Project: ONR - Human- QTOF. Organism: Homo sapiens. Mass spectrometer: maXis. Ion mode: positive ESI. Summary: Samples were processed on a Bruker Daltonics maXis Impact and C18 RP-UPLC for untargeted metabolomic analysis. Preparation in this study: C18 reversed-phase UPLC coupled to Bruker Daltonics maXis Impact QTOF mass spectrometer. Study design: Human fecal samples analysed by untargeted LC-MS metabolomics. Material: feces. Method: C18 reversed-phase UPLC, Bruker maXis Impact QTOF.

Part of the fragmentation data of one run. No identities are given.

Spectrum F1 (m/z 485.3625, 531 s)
81.0706/6
121.1043/4
123.0804/4
133.1016/4
135.1181/5
153.0919/4
161.0965/4
181.0842/3
193.0852/3
195.0995/4
227.1484/3
443.3133/7
482.3565/3
482.3809/4
483.2657/4
483.3449/11
483.3818/12
485.3618/100

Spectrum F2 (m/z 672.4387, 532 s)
89.0595/1
109.1003/1
133.0862/1
144.0774/1
155.1029/1
177.1122/1
188.1026/1
427.3698/1
669.4374/3
670.4410/1
672.4371/100

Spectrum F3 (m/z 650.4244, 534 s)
89.0593/1
133.0869/1
151.1127/1
177.1130/1
281.1375/1
531.3831/1
647.4656/6
648.4233/1
648.4736/3
650.4227/100

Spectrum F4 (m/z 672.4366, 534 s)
81.0695/1
89.0601/1
95.0854/1
121.1001/1
133.0860/1
166.0922/1
167.0696/1
167.1069/1
177.1145/1
210.1181/1
211.0971/1
225.1116/1
227.1281/1
427.3566/1
669.4526/3
670.4311/1
672.4364/100

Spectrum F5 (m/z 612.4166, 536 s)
135.1169/6
140.0700/7
189.1663/6
211.0937/7
283.2619/10
293.1782/4
315.1593/6
317.1739/35
318.1818/6
319.2247/4
321.2393/6
335.2247/4
359.2191/16
425.3445/5
584.3847/4
609.4148/64
610.4202/19
612.4182/100

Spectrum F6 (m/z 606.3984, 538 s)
89.0591/1
109.1008/1
133.0849/1
163.0751/1
211.0947/3
269.1364/1
283.2643/1
305.1746/1
307.1570/1
351.1739/1
489.3171/1
491.3319/1
535.3459/1
567.3654/1
589.4127/1
603.4302/10
604.4442/5
606.3974/100

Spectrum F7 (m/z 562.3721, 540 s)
89.0587/1
133.0869/1
140.0685/2
207.1366/2
233.1183/2
261.1452/2
281.2972/2
282.2809/12
283.2838/2
299.3082/3
309.3301/2
310.3121/12
327.3353/2
339.2482/2
559.4159/12
560.3679/2
560.4197/5
562.3713/100

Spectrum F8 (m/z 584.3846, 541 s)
81.0686/3
123.0423/4
151.1122/2
163.0764/2
165.0924/2
167.1034/2
181.0855/4
195.1076/3
245.1344/2
261.1528/3
307.1502/2
315.1573/3
461.3200/2
558.0026/2
581.4012/18
582.3423/3
582.4073/5
584.3846/100

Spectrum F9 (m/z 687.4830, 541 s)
123.1185/3
159.1169/2
181.0835/2
201.1633/2
227.1293/3
331.2260/2
335.2219/6
337.2368/2
373.2353/2
385.1982/2
391.2494/7
393.2270/2
417.2238/4
531.3422/2
547.3570/3
684.4578/8
685.4650/41
687.4819/100

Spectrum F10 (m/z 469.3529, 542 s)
71.0866/43
95.0830/32
105.0712/36
107.0850/30
109.1023/36
111.0824/47
149.0957/41
151.1496/35
153.0915/32
157.0849/50
187.0358/100
407.3289/84
411.3331/32
425.3346/37
451.3165/37
467.3098/38
467.3675/43
469.3487/84

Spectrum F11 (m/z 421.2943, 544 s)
81.0706/3
95.0854/3
119.0854/3
123.0409/3
137.0617/4
138.0624/3
151.0813/4
177.0903/7
221.0535/3
274.2291/3
321.1461/4
419.2802/5
419.3488/2
421.2941/100

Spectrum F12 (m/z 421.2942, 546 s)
121.1006/8
123.0432/5
135.1165/7
141.0903/5
146.9814/6
175.1489/5
207.1122/5
321.1386/6
419.2793/6
419.3103/6
421.2933/100

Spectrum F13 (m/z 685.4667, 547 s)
151.0728/2
211.0973/2
227.1279/3
245.1362/2
313.2717/2
317.2119/8
318.2153/3
335.2209/5
373.2371/6
385.2025/2
389.2298/2
391.2451/4
483.3681/2
545.3385/3
669.4511/2
682.4445/10
683.4393/10
685.4685/100

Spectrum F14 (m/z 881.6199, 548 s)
123.0434/2
133.0858/2
140.0688/2
151.1161/1
339.2260/2
357.2339/2
439.3347/2
479.3461/2
488.3462/2
489.3419/2
521.3896/2
523.3644/11
524.3626/4
545.3494/2
877.5745/6
878.5842/8
879.5621/14
881.6193/100

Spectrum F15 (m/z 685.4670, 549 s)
109.1012/1
125.0974/2
167.0693/1
211.0894/1
227.1269/2
313.2727/2
317.2115/6
327.2248/2
335.2218/3
373.2373/3
391.2470/5
483.3690/2
545.3450/3
559.3634/2
682.4549/5
683.3713/1
683.4495/7
685.4672/100

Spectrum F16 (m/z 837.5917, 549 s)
140.0689/3
155.1056/2
251.1337/2
291.1626/1
439.3393/2
479.3373/3
481.3679/3
520.3533/2
521.3398/3
523.3612/5
524.3619/3
543.3024/2
833.5762/4
834.5610/11
835.4547/5
835.5497/17
835.6418/7
837.5951/100

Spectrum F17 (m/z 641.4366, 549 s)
137.1311/3
140.0687/48
141.0721/3
145.1008/2
147.1164/2
171.1013/2
195.1002/3
211.0939/3
283.2659/8
284.2651/2
311.2958/7
317.2091/4
347.2209/2
455.3464/2
545.3441/5
638.4510/11
639.4323/13
641.4359/100

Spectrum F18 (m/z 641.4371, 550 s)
140.0682/32
159.1158/2
211.0952/4
283.2632/11
284.2675/2
307.1468/2
311.2935/8
317.1790/5
317.2126/3
349.2351/3
425.3460/2
545.3435/4
638.3999/7
638.4521/9
638.6136/2
639.3807/4
639.4399/15
641.4363/100

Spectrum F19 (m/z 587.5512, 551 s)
109.1017/8
123.0421/2
131.0862/3
140.0710/2
145.1011/4
157.1011/3
173.1355/2
211.1493/2
217.1599/2
249.1091/2
289.1438/2
289.1754/3
315.1583/2
558.0224/3
584.3867/3
585.3743/9
585.4286/5
587.5503/100

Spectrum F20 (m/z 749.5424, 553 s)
123.0787/2
137.0980/2
140.0680/3
293.2104/3
307.1598/2
339.2732/4
354.1673/2
357.2798/22
358.2855/9
413.2947/2
420.2494/2
449.3280/2
545.3284/2
547.3572/2
746.4270/3
746.4959/9
747.4708/38
749.5381/100

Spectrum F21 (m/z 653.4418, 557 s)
125.0968/2
153.0924/3
171.1166/2
181.0836/2
195.0998/2
211.0941/11
319.1917/2
398.3547/2
426.3447/2
443.3548/2
444.3595/3
465.3375/11
466.3406/2
609.4518/3
610.4614/2
650.4503/6
651.4379/17
653.4403/100

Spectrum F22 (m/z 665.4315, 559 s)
163.1129/3
183.0668/3
211.0953/6
223.0927/5
227.1265/7
251.1270/3
271.2054/4
283.2639/4
311.2967/14
312.2950/6
409.1834/10
477.3193/5
491.3392/11
524.5043/34
525.5132/11
662.4590/12
663.4476/31
665.4277/100

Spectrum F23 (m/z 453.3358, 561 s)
107.0864/4
137.0587/3
149.1315/3
209.0773/4
310.2401/3
451.2321/3
451.3389/20
453.3367/100

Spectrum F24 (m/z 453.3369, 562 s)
95.0857/6
109.1013/5
121.0659/3
147.1152/5
165.0909/3
175.1474/3
177.1602/4
450.3271/6
451.2328/5
451.3419/17
453.3354/100

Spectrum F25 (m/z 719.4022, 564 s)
113.0604/2
123.0409/3
163.1082/2
195.0993/3
223.0932/3
306.2809/6
391.1851/3
417.2256/4
599.4529/3
659.4750/2
716.4837/12
717.4872/29
719.4033/100

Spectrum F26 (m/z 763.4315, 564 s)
145.1033/3
165.0885/2
283.1714/3
357.2804/4
409.3501/3
441.2630/3
519.3665/3
584.4894/6
593.3936/3
643.4788/3
759.4819/4
759.5292/5
760.4753/6
760.5098/7
761.5269/23
763.4280/100

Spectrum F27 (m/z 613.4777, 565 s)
135.0793/5
185.1333/4
283.2621/18
315.1589/5
317.1731/15
407.3315/9
425.3429/100
426.3462/30
427.3551/8
521.4417/6
610.3953/4
610.4501/5
611.4117/10
613.4791/25

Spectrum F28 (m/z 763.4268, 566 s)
137.0976/3
174.1030/3
181.0925/3
191.1066/3
195.0994/3
211.1326/4
225.1718/3
439.2553/4
480.2630/3
505.3463/5
519.3745/3
524.3081/3
537.3940/3
603.4404/3
730.9800/3
760.5058/11
761.5084/32
763.4274/100

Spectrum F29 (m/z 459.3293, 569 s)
81.0705/3
109.1021/5
121.0988/3
135.1173/5
161.0941/3
163.1486/4
171.1161/3
177.1625/5
275.2751/8
381.3578/4
456.3538/14
457.3432/8
459.3255/100

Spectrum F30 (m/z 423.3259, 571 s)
105.0661/3
123.0406/3
159.1177/3
175.1499/3
184.8912/3
237.1136/3
421.2221/9
423.3248/100

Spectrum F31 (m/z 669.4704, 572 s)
121.1023/1
135.0790/1
183.1014/1
211.0954/3
227.1282/1
235.1294/1
311.2963/6
312.2999/1
317.2096/8
319.2273/1
373.2391/4
375.2458/1
415.2268/1
417.2217/1
666.4820/6
666.6401/1
667.4569/8
669.4695/100

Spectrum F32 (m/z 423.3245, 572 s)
81.0701/6
121.1014/7
123.0423/14
135.1174/7
161.1329/7
174.9898/16
181.0861/7
185.0079/7
189.0060/14
193.0845/6
209.0795/13
223.0951/7
295.1505/10
307.1505/6
321.1385/11
341.2067/9
421.2303/26
423.3231/100

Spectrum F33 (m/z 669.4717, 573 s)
125.0960/1
140.0676/1
171.1010/1
211.0929/2
227.1296/3
283.2670/1
311.2970/4
317.2093/13
318.2120/1
319.2274/1
335.2574/1
373.2357/4
375.2498/1
397.2225/2
483.3625/2
666.4916/5
667.4617/7
669.4724/100

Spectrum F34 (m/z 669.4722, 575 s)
125.0966/1
171.1003/1
211.0952/2
227.1280/3
311.2971/1
317.2095/9
318.2140/2
335.2574/1
373.2361/4
374.2363/1
375.2548/1
397.2229/1
415.2358/1
483.3620/1
653.4620/1
666.4865/1
667.4919/4
669.4719/100

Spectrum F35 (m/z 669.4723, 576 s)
140.0682/1
171.1035/1
189.1104/1
227.1279/2
283.2625/1
311.2958/3
317.2098/9
318.2136/2
373.2346/4
374.2408/1
375.2535/1
397.2238/1
415.2330/1
483.3657/1
666.4301/1
666.4711/1
667.4615/3
669.4717/100

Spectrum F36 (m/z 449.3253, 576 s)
135.1205/3
165.0917/6
166.1012/3
195.0996/4
446.3303/3
446.3636/3
447.2760/5
447.3270/48
449.3265/100

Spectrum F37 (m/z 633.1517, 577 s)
151.1097/4
233.1127/4
267.1204/4
277.2160/5
287.0101/4
349.1658/6
353.2083/3
357.0668/6
377.2008/4
379.2023/4
411.3605/4
414.3059/4
629.4714/6
630.4083/6
630.4668/9
631.3494/8
631.4499/40
633.1505/100

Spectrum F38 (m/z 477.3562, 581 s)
184.8877/4
219.0996/6
417.3792/6
462.4139/9
475.3372/13
475.4171/8
477.3552/100

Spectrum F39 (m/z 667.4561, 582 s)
137.0602/3
149.0968/3
227.1284/2
283.2637/3
311.2445/2
311.2955/19
317.2079/14
318.2191/4
323.1425/2
357.2791/3
373.2365/8
599.4313/9
600.4266/3
621.4050/2
663.4569/2
664.4768/10
665.4520/20
667.4560/100

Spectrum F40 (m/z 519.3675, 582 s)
123.0420/5
125.0987/4
211.0965/4
225.1129/8
235.0936/4
270.3191/4
516.3951/4
517.3626/23
519.3647/100

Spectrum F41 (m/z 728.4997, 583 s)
149.0952/1
183.0986/2
201.1637/2
233.0805/2
283.1559/2
299.2587/1
321.2520/2
339.2678/3
401.2321/2
414.3008/5
415.3078/1
477.3426/1
599.4286/1
685.4329/2
724.9758/2
725.4780/3
726.5161/2
728.4984/100

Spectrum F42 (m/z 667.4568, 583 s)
131.0863/2
181.0842/3
183.1006/2
209.1147/2
283.2619/2
311.2954/11
312.2979/4
317.2095/10
373.2368/7
374.2404/2
375.2458/2
489.3286/3
529.3568/2
599.4265/3
664.4438/7
665.3366/2
665.4617/17
667.4559/100

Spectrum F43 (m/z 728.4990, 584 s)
81.0706/1
123.0412/1
179.1083/1
201.1641/1
215.1764/1
336.2153/1
339.2641/1
401.2631/1
414.3007/5
415.2975/1
505.3375/1
667.4534/1
685.4405/1
725.4877/2
726.3762/1
726.4785/1
726.5412/1
728.4987/100

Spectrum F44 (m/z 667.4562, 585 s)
137.0953/1
140.0676/1
149.0938/1
193.0860/1
193.1274/1
283.2632/1
311.2976/4
312.2964/1
317.2091/9
318.2171/2
319.2240/1
373.2356/10
374.2440/2
465.3239/1
621.4080/1
664.4625/6
665.4552/12
667.4567/100

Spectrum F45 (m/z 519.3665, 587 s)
197.0802/5
211.0932/6
263.1249/4
265.1442/14
270.3169/6
391.3163/6
485.3997/5
516.4061/6
517.3780/33
519.3661/100

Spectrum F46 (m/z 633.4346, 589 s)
95.0863/3
133.0993/3
159.1161/3
165.0916/3
165.1127/4
179.0712/4
181.0833/4
197.0798/4
283.2666/4
349.1662/6
409.3514/4
427.3578/4
428.3640/4
477.3520/18
630.4454/7
631.4184/29
631.4551/23
633.4344/100

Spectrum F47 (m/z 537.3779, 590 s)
225.1116/12
281.1361/4
282.2787/4
495.3015/79
496.3025/21
497.3121/4
534.3866/5
535.3982/10
537.3770/100

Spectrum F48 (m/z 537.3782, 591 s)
225.1107/11
281.1336/6
282.2790/5
313.2738/3
495.3008/72
496.3031/28
497.3086/6
534.3864/10
535.3999/16
537.3784/100

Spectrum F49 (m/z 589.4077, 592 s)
333.1675/9
587.4256/10
587.5494/80
589.4097/100

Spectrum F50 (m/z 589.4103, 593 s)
331.1492/4
333.1665/9
558.0188/3
587.4162/7
587.5495/71
589.4094/100

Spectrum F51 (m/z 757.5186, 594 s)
123.0414/3
137.0580/2
156.9461/2
184.8870/2
186.1255/2
295.1497/2
346.7877/2
411.3602/2
416.2223/2
754.4945/3
754.5527/4
754.6108/2
755.5019/8
755.5543/7
757.5181/100

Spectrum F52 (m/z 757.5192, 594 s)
115.0744/1
117.0895/1
184.8884/2
193.0855/1
209.0809/3
237.1095/1
271.1093/1
427.3587/1
445.3277/1
457.3078/1
587.4075/1
589.4177/1
754.4738/1
754.5442/3
755.4056/1
755.4729/3
755.5469/5
757.5190/100

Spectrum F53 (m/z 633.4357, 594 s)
99.0443/3
141.1346/2
237.1132/2
241.1074/2
347.1851/2
349.1704/4
381.3516/3
409.3547/2
427.3582/3
477.3569/9
478.3604/7
491.3746/3
519.3672/3
587.4233/2
613.4743/2
630.4161/4
631.4252/15
633.4343/100

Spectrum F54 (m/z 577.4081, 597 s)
93.0701/5
107.0859/6
110.1043/5
147.1177/5
149.0972/4
161.1353/6
163.1134/7
165.0538/4
207.1013/6
249.1507/5
293.1779/5
557.4562/6
559.4673/5
574.4341/12
574.4962/7
575.4012/32
575.5148/28
577.4097/100

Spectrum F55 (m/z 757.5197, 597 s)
447.2910/1
533.3818/1
563.3757/1
755.4319/1
755.4988/1
755.5475/1
757.5201/100

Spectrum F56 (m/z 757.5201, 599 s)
754.5244/1
754.5843/1
755.4595/1
755.5398/1
757.5189/100

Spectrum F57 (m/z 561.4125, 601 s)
109.1009/6
163.0757/5
277.1386/6
281.2943/10
282.2830/31
299.3051/9
303.1638/7
309.3229/6
310.3103/32
311.3180/5
317.1747/8
327.3378/10
501.3300/5
558.3887/6
559.1368/6
559.3995/39
559.5184/11
561.4122/100

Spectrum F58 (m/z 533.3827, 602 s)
249.1127/1
275.1277/1
282.2817/1
530.3804/1
531.3702/2
533.3832/100

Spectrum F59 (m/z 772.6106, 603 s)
164.1061/6
197.0779/5
255.2122/24
256.2141/5
533.3809/5
555.4790/6
556.4864/4
665.5477/9
694.5804/13
695.5702/9
712.5880/100
713.5935/29
714.6033/8
754.6050/11
755.5909/5
769.5386/25
770.5327/11
772.6127/45

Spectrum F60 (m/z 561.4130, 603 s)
123.0406/5
249.1112/4
275.1298/5
281.2985/9
282.2796/40
299.3070/5
303.1536/9
310.3110/46
319.1854/5
501.4001/4
558.3878/7
558.4337/6
559.2855/5
559.3293/6
559.4026/37
559.4673/12
559.5152/11
561.4134/100
